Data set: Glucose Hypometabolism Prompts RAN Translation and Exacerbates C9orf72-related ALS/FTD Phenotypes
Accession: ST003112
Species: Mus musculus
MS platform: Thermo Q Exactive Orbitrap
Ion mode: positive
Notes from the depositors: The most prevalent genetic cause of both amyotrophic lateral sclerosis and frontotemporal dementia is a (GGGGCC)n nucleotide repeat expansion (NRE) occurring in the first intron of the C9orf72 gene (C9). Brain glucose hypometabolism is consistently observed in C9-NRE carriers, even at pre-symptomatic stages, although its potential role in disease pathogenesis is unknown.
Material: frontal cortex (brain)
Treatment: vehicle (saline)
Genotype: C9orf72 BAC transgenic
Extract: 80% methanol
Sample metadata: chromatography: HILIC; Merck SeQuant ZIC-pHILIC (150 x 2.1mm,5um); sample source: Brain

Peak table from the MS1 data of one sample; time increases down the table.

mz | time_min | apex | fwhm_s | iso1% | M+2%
190.047 | 11.86 | 2.6e5 | 11 | - | -
248.052 | 11.86 | 2.4e5 | 11 | - | -
116.010 | 11.86 | 2.2e5 | 11 | - | -
102.091 | 11.86 | 1.4e5 | 50 | - | -
274.067 | 11.86 | 1.3e5 | 11 | - | -
140.107 | 11.86 | 1.3e5 | 372 | - | -
162.123 | 11.86 | 1.0e5 | 29 | - | -
115.039 | 11.86 | 6.1e4 | 11 | - | -
262.091 | 11.86 | 5.7e4 | 25 | - | -
150.076 | 11.86 | 5.5e4 | 7 | - | -
174.076 | 11.86 | 4.3e4 | 33 | - | -
364.062 | 11.86 | 3.9e4 | 10 | - | -
227.060 | 11.86 | 3.7e4 | 18 | - | -
138.066 | 11.86 | 3.1e4 | 18 | - | -
134.071 | 11.86 | 3.1e4 | 33 | - | -
180.101 | 11.86 | 2.9e4 | 10 | - | -
319.089 | 11.86 | 2.4e4 | 6 | - | -
224.185 | 11.86 | 2.4e4 | 9 | - | -
214.047 | 11.88 | 1.5e5 | 11 | - | -
284.052 | 11.88 | 1.4e5 | 12 | - | -
394.026 | 11.88 | 1.1e5 | 11 | - | -
238.091 | 11.88 | 8.8e4 | 18 | - | -
345.033 | 11.88 | 7.3e4 | 9 | - | -
156.138 | 11.88 | 7.2e4 | 356 | - | -
230.101 | 11.88 | 5.6e4 | 16 | - | -
177.086 | 11.88 | 5.4e4 | 18 | - | -
133.049 | 11.88 | 4.0e4 | 9 | - | -
333.139 | 11.88 | 3.3e4 | 10 | - | -
320.073 | 11.88 | 3.2e4 | 6 | - | -
94.065 | 11.88 | 3.2e4 | 18 | - | -
174.112 | 11.88 | 3.1e4 | 13 | - | -
292.113 | 11.90 | 2.1e5 | 16 | - | -
336.021 | 11.90 | 9.5e4 | 13 | - | -
306.057 | 11.90 | 6.7e4 | 11 | - | -
405.198 | 11.90 | 4.3e4 | 11 | - | -
566.039 | 11.90 | 3.3e4 | 5 | - | -
192.069 | 11.90 | 2.9e4 | 16 | - | -
242.076 | 11.92 | 3.8e5 | 11 | 12 | -
253.007 | 11.92 | 2.1e5 | 16 | - | -
261.119 | 11.92 | 1.6e5 | 11 | - | -
153.102 | 11.92 | 3.7e4 | 20 | - | -
400.242 | 11.94 | 8.4e4 | 39 | - | -
346.125 | 11.94 | 5.7e4 | 10 | - | -
134.039 | 11.94 | 5.6e4 | 8 | - | -
277.095 | 11.94 | 4.3e4 | 14 | - | -
156.065 | 11.94 | 3.8e4 | 20 | - | -
134.027 | 11.94 | 3.6e4 | 12 | - | -
150.058 | 11.94 | 3.3e4 | 7 | - | -
174.033 | 11.94 | 3.1e4 | 43 | - | -
130.122 | 11.94 | 2.5e4 | 10 | - | -
250.997 | 11.96 | 1.4e5 | 13 | - | -
272.979 | 11.96 | 7.9e4 | 10 | - | -
269.073 | 11.96 | 7.4e4 | 10 | - | -
206.065 | 11.96 | 6.3e4 | 14 | - | -
374.005 | 11.96 | 4.5e4 | 10 | - | -
392.286 | 11.96 | 2.8e4 | 13 | - | -
198.045 | 11.98 | 2.5e5 | 11 | - | -
175.071 | 11.98 | 2.4e5 | 13 | - | -
255.063 | 11.98 | 1.6e5 | 10 | - | -
176.048 | 11.98 | 1.4e5 | 10 | - | -
250.091 | 11.98 | 1.3e5 | 12 | - | -
148.055 | 11.98 | 1.1e5 | 11 | - | -
343.011 | 11.98 | 1.1e5 | 7 | - | -
335.134 | 11.98 | 1.0e5 | 24 | - | -
308.071 | 11.98 | 9.2e4 | 23 | - | -
193.081 | 11.98 | 8.7e4 | 12 | - | -
296.054 | 11.98 | 6.4e4 | 18 | - | -
209.058 | 11.98 | 6.3e4 | 13 | - | -
142.021 | 11.98 | 5.4e4 | 6 | - | -
185.114 | 11.98 | 5.2e4 | 23 | - | -
135.041 | 11.98 | 5.2e4 | 8 | - | -
331.075 | 11.98 | 4.2e4 | 18 | - | -
198.017 | 11.98 | 4.2e4 | 8 | - | -
279.117 | 11.98 | 4.1e4 | 7 | - | -
330.984 | 11.98 | 3.8e4 | 7 | - | -
346.159 | 11.98 | 3.4e4 | 16 | - | -
141.102 | 11.98 | 3.1e4 | 11 | - | -
106.050 | 12.00 | 2.6e5 | 17 | - | -
317.073 | 12.00 | 2.3e5 | 11 | - | -
157.060 | 12.00 | 1.9e5 | 13 | - | -
187.071 | 12.00 | 1.9e5 | 11 | - | -
230.042 | 12.00 | 1.4e5 | 21 | - | -
198.049 | 12.00 | 1.3e5 | 13 | - | -
166.086 | 12.00 | 1.2e5 | 253 | - | -
297.980 | 12.00 | 9.0e4 | 10 | - | -
127.050 | 12.00 | 5.5e4 | 362 | - | -
209.020 | 12.00 | 4.3e4 | 8 | - | -
127.061 | 12.00 | 4.3e4 | 116 | - | -
339.055 | 12.00 | 4.2e4 | 8 | - | -
162.021 | 12.00 | 3.4e4 | 24 | - | -
689.207 | 12.00 | 2.5e4 | 8 | - | -
262.139 | 12.02 | 1.8e5 | 11 | - | -
217.081 | 12.02 | 1.4e5 | 16 | - | -
564.096 | 12.02 | 1.2e5 | 11 | - | -
177.052 | 12.02 | 1.1e5 | 12 | - | -
389.048 | 12.02 | 1.1e5 | 11 | - | -
254.031 | 12.02 | 1.0e5 | 11 | - | -
74.023 | 12.02 | 8.2e4 | 14 | - | -
241.985 | 12.02 | 7.5e4 | 12 | - | -
245.056 | 12.02 | 7.0e4 | 13 | - | -
